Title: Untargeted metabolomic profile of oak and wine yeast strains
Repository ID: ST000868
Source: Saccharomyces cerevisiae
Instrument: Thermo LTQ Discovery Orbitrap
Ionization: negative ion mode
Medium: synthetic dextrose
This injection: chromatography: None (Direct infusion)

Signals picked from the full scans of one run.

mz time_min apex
326.580 0.05 1.8e5
72.887 0.06 3.2e4
655.009 0.06 1.1e5
163.816 0.06 9.6e4
195.612 0.06 5.5e4
419.568 0.06 4.1e4
72.790 0.06 3.5e4
96.960 0.07 1.1e6
326.602 0.07 1.3e5
655.823 0.08 5.0e5
655.755 0.08 4.8e5
656.107 0.08 2.3e5
655.948 0.08 1.7e5
163.966 0.08 1.0e5
72.894 0.08 5.1e4
72.873 0.08 4.8e4
163.922 0.08 4.6e4
656.156 0.09 1.7e5
314.864 0.09 1.5e5
72.890 0.09 3.9e4
699.760 0.09 3.4e4
72.884 0.09 3.2e4
96.960 0.10 7.8e6
655.866 0.10 1.8e5
656.029 0.10 1.5e5
655.581 0.10 3.1e5
677.496 0.10 2.9e4
655.198 0.11 2.1e5
655.114 0.11 2.1e5
326.630 0.11 1.3e5
143.035 0.11 1.3e5
256.236 0.11 8.7e4
265.148 0.11 6.7e4
163.787 0.11 4.8e4
178.963 0.11 3.7e4
78.959 0.12 1.1e5
72.841 0.12 8.1e4
314.878 0.12 5.0e4
450.798 0.12 3.9e4
655.623 0.13 3.2e5
655.381 0.13 1.9e5
655.986 0.13 1.2e5
171.139 0.13 8.6e4
163.873 0.13 8.0e4
297.153 0.13 6.3e4
163.876 0.13 6.1e4
428.819 0.13 5.0e4
332.847 0.13 4.9e4
102.056 0.13 4.4e4
130.088 0.13 4.2e4
292.895 0.13 4.1e4
227.202 0.14 1.2e6
368.807 0.14 4.9e5
89.025 0.14 4.7e5
216.909 0.14 4.5e5
330.851 0.14 3.1e5
91.040 0.14 2.6e5
196.923 0.14 1.7e5
311.168 0.14 1.4e5
325.184 0.14 1.3e5
281.248 0.14 1.1e5
98.965 0.14 9.7e4
271.228 0.14 9.4e4
370.803 0.14 9.1e4
97.960 0.14 8.6e4
679.578 0.14 6.4e4
421.226 0.14 6.1e4
81.953 0.14 4.2e4
75.009 0.14 2.1e4
96.960 0.14 1.2e7
232.883 0.14 2.5e6
194.928 0.14 2.3e6
79.958 0.14 1.1e6
98.956 0.14 5.5e5
352.833 0.14 1.6e5
253.217 0.14 1.0e5
199.170 0.14 7.3e4
299.259 0.14 6.3e4
488.755 0.14 6.2e4
699.746 0.14 4.1e4
339.200 0.14 3.6e4
163.994 0.15 1.2e5
466.773 0.15 1.1e5
164.007 0.15 1.0e5
656.326 0.15 8.6e4
87.009 0.15 7.8e4
218.905 0.15 5.6e4
164.015 0.15 5.3e4
87.280 0.15 3.3e4
655.731 0.16 3.8e5
655.869 0.16 3.1e5
234.878 0.16 1.3e5
163.934 0.16 9.1e4
195.927 0.16 3.6e4
655.914 0.17 3.1e5
655.792 0.17 2.3e5
326.581 0.17 8.4e4
163.928 0.17 7.1e4
326.570 0.17 4.4e4
656.104 0.18 3.1e5
163.981 0.18 9.7e4
164.024 0.18 6.6e4
164.051 0.18 5.6e4
96.964 0.18 4.1e4
81.648 0.18 3.5e4
782.424 0.18 3.1e4
656.006 0.18 2.5e5
234.882 0.18 1.3e5
504.729 0.18 1.1e5
164.010 0.18 5.9e4
506.727 0.18 5.4e4
163.860 0.18 4.4e4
655.821 0.19 5.3e5
314.979 0.19 2.4e5
119.035 0.19 1.4e5
72.869 0.19 8.5e4
196.932 0.19 3.7e4
195.598 0.19 3.2e4
59.014 0.20 1.8e5
163.986 0.20 7.8e4
72.902 0.20 4.9e4
72.909 0.20 4.9e4
116.072 0.20 4.1e4
233.883 0.20 3.8e4
149.046 0.20 2.4e4
194.937 0.21 6.7e5
277.023 0.21 6.4e5
96.970 0.21 4.9e5
655.928 0.21 4.7e5
656.120 0.21 3.5e5
232.893 0.21 3.1e5
145.062 0.21 2.8e5
495.042 0.21 2.2e5
134.916 0.21 2.1e5
206.937 0.21 1.4e5
224.948 0.21 1.4e5
254.958 0.21 1.2e5
163.969 0.21 8.8e4
72.871 0.21 8.8e4
164.021 0.21 8.1e4
72.899 0.21 6.1e4
406.763 0.21 6.0e4
164.027 0.21 5.4e4
434.928 0.21 4.3e4
72.905 0.21 4.2e4
656.175 0.22 4.3e5
656.407 0.22 2.8e5
656.063 0.22 2.8e5
71.014 0.22 2.4e5
656.207 0.22 2.3e5
164.037 0.22 8.9e4
164.044 0.22 8.4e4
656.437 0.22 8.0e4
656.591 0.22 7.2e4
72.907 0.22 6.9e4
164.048 0.22 6.3e4
164.071 0.22 5.9e4
131.035 0.22 5.4e4
254.865 0.22 4.8e4
299.006 0.22 4.0e4
164.064 0.22 3.9e4
280.985 0.22 3.7e4
195.614 0.22 3.7e4
72.918 0.22 3.6e4
72.928 0.22 3.2e4
102.028 0.22 2.6e4
656.091 0.22 4.5e5
326.614 0.22 2.1e5
72.876 0.22 7.4e4
72.872 0.22 6.8e4
72.873 0.22 6.7e4
164.067 0.22 6.4e4
72.912 0.22 3.4e4
277.033 0.23 4.7e5
656.254 0.23 2.1e5
450.902 0.23 1.8e5
270.839 0.23 1.6e5
656.515 0.23 7.2e4
293.179 0.23 4.6e4
174.089 0.23 4.6e4
532.998 0.23 4.5e4
270.849 0.23 3.8e4
132.030 0.23 3.0e4
164.120 0.23 2.4e4
146.046 0.24 2.0e5
164.017 0.24 6.1e4
131.083 0.24 5.0e4
215.033 0.24 4.6e4
337.054 0.24 3.8e4
308.795 0.24 3.8e4
236.056 0.24 3.2e4
655.537 0.25 2.0e5
325.125 0.25 1.0e5
164.000 0.25 9.7e4
118.942 0.25 3.6e4
157.123 0.25 3.4e4
163.874 0.25 2.8e4
336.961 0.25 2.7e4
81.653 0.25 2.5e4
196.331 0.25 2.5e4
326.597 0.26 1.5e5
72.893 0.26 6.1e4
183.018 0.26 4.6e4
655.450 0.26 3.4e5
655.364 0.26 1.4e5
655.282 0.26 1.3e5
163.896 0.26 7.5e4
314.989 0.26 6.5e4
163.890 0.26 6.2e4
326.588 0.26 5.4e4
655.165 0.26 4.7e4
655.625 0.27 5.6e5
359.119 0.27 3.2e5
163.911 0.27 1.1e5
217.012 0.27 1.1e5
194.947 0.27 7.9e4
397.075 0.27 6.7e4
163.880 0.27 5.6e4
99.009 0.27 5.3e4
244.893 0.27 4.5e4
254.968 0.27 3.9e4
72.825 0.27 3.4e4
179.056 0.28 5.4e5
655.756 0.28 4.8e5
156.991 0.28 1.0e5
168.991 0.28 1.0e5
158.970 0.28 9.6e4
72.864 0.28 8.8e4
163.947 0.28 8.6e4
232.902 0.28 4.9e4
184.002 0.28 4.5e4
72.854 0.28 3.7e4
367.105 0.29 2.3e5
163.977 0.29 8.7e4
352.935 0.29 7.7e4
190.882 0.29 4.7e4
236.056 0.29 4.2e4
232.929 0.29 3.6e4
656.374 0.30 1.3e5
656.483 0.30 1.2e5
164.048 0.30 7.4e4
72.908 0.30 6.8e4
72.898 0.30 6.8e4
72.913 0.30 6.7e4
164.033 0.30 5.0e4
164.066 0.30 8.8e4
164.072 0.30 8.8e4
164.003 0.30 6.8e4
72.883 0.30 5.5e4
164.089 0.30 5.3e4
72.901 0.30 5.3e4
72.929 0.30 4.0e4
655.883 0.31 4.7e5
656.032 0.31 3.5e5
72.892 0.31 6.3e4
368.108 0.31 3.1e4
655.688 0.32 4.6e5
655.553 0.32 2.0e5
157.064 0.32 1.6e5
163.967 0.32 9.4e4
72.876 0.32 6.1e4
234.872 0.32 3.2e4
656.355 0.33 2.0e5
366.109 0.33 6.4e4
72.911 0.33 5.4e4
164.115 0.33 4.4e4
655.928 0.34 4.4e5
656.298 0.34 1.5e5
163.907 0.34 7.2e4
164.001 0.34 6.6e4
83.014 0.34 3.9e4
655.747 0.35 5.3e5
655.419 0.35 1.2e5
72.839 0.35 4.0e4
236.861 0.35 2.3e5
159.007 0.35 1.6e5
656.384 0.35 9.3e4
656.498 0.35 8.9e4
164.011 0.35 8.8e4
164.054 0.35 7.8e4
72.899 0.35 7.5e4
160.949 0.35 7.5e4
72.914 0.35 6.7e4
164.080 0.35 6.4e4
164.040 0.35 5.9e4
238.859 0.35 5.5e4
164.100 0.35 5.0e4
272.828 0.35 5.0e4
72.928 0.35 4.5e4
115.017 0.36 1.1e5
163.924 0.36 1.1e5
196.962 0.36 8.1e4
72.857 0.36 7.4e4
336.817 0.36 7.0e4
73.030 0.36 5.2e4
699.750 0.36 3.5e4
656.140 0.37 2.7e5
163.951 0.37 1.0e5
164.016 0.37 8.4e4
164.022 0.37 7.8e4
72.897 0.37 6.6e4
164.059 0.37 6.6e4
72.903 0.37 5.2e4
485.936 0.37 4.6e4
180.989 0.37 3.4e4
656.165 0.38 2.2e5
72.874 0.38 7.8e4
72.890 0.38 7.6e4
72.888 0.38 6.9e4
72.846 0.38 5.5e4
72.904 0.38 3.8e4
81.649 0.38 2.0e4
656.014 0.39 3.5e5
655.718 0.39 3.1e5
655.485 0.39 2.5e5
198.905 0.39 1.2e5
220.887 0.39 1.2e5
163.890 0.39 1.0e5
72.840 0.39 8.0e4
72.832 0.39 4.7e4
154.916 0.39 4.1e4
655.843 0.39 4.9e5
163.986 0.39 1.2e5
163.959 0.39 1.0e5
72.880 0.39 9.2e4
163.965 0.39 7.6e4
116.960 0.39 6.9e4
115.077 0.40 4.0e4
655.563 0.41 3.7e5
326.604 0.41 1.6e5
163.917 0.41 1.2e5
72.857 0.41 9.6e4
163.930 0.41 8.6e4
72.850 0.41 6.5e4
655.475 0.42 2.1e5
163.870 0.42 8.4e4
163.893 0.42 8.3e4
72.885 0.42 4.6e4
72.816 0.42 4.0e4
163.939 0.43 1.1e5
163.902 0.43 1.1e5
72.843 0.43 6.4e4
72.844 0.43 6.1e4
163.860 0.43 5.7e4
72.834 0.43 4.0e4
163.920 0.43 1.1e5
163.882 0.43 8.3e4
72.839 0.43 8.1e4
72.835 0.43 5.1e4
72.829 0.43 4.1e4
72.825 0.43 3.9e4
163.849 0.43 3.2e4
119.108 0.43 2.3e4
655.351 0.44 1.1e5
163.971 0.44 9.0e4
326.619 0.44 4.5e4
180.989 0.44 4.1e4
326.634 0.44 3.0e4
655.531 0.45 4.5e5
655.262 0.45 4.0e5
655.416 0.45 2.5e5
326.589 0.45 2.2e5
655.219 0.45 2.1e5
163.863 0.45 8.0e4
163.822 0.45 7.3e4
72.820 0.45 5.8e4
163.855 0.45 5.3e4
72.823 0.45 4.7e4
72.818 0.45 4.0e4
72.810 0.45 3.5e4
654.868 0.45 3.1e4
59.050 0.46 2.3e5
655.315 0.46 1.5e5
72.830 0.46 6.1e4
72.818 0.46 4.2e4
654.987 0.46 4.2e4
655.581 0.47 1.7e5
163.954 0.47 8.7e4
163.913 0.47 7.8e4
785.516 0.47 5.1e4
72.836 0.47 4.8e4
655.988 0.47 3.5e5
655.808 0.47 3.3e5
656.211 0.47 2.2e5
656.187 0.47 2.2e5
72.880 0.47 7.2e4
293.179 0.47 4.8e4
198.986 0.48 2.7e4
655.458 0.49 2.9e5
656.149 0.49 9.0e4
163.909 0.49 7.7e4
163.878 0.49 7.4e4
163.846 0.49 7.1e4
163.867 0.49 5.5e4
163.841 0.49 5.3e4
485.933 0.49 4.7e4
655.478 0.50 1.4e5
163.934 0.50 8.8e4
72.847 0.50 6.5e4
195.607 0.50 5.0e4
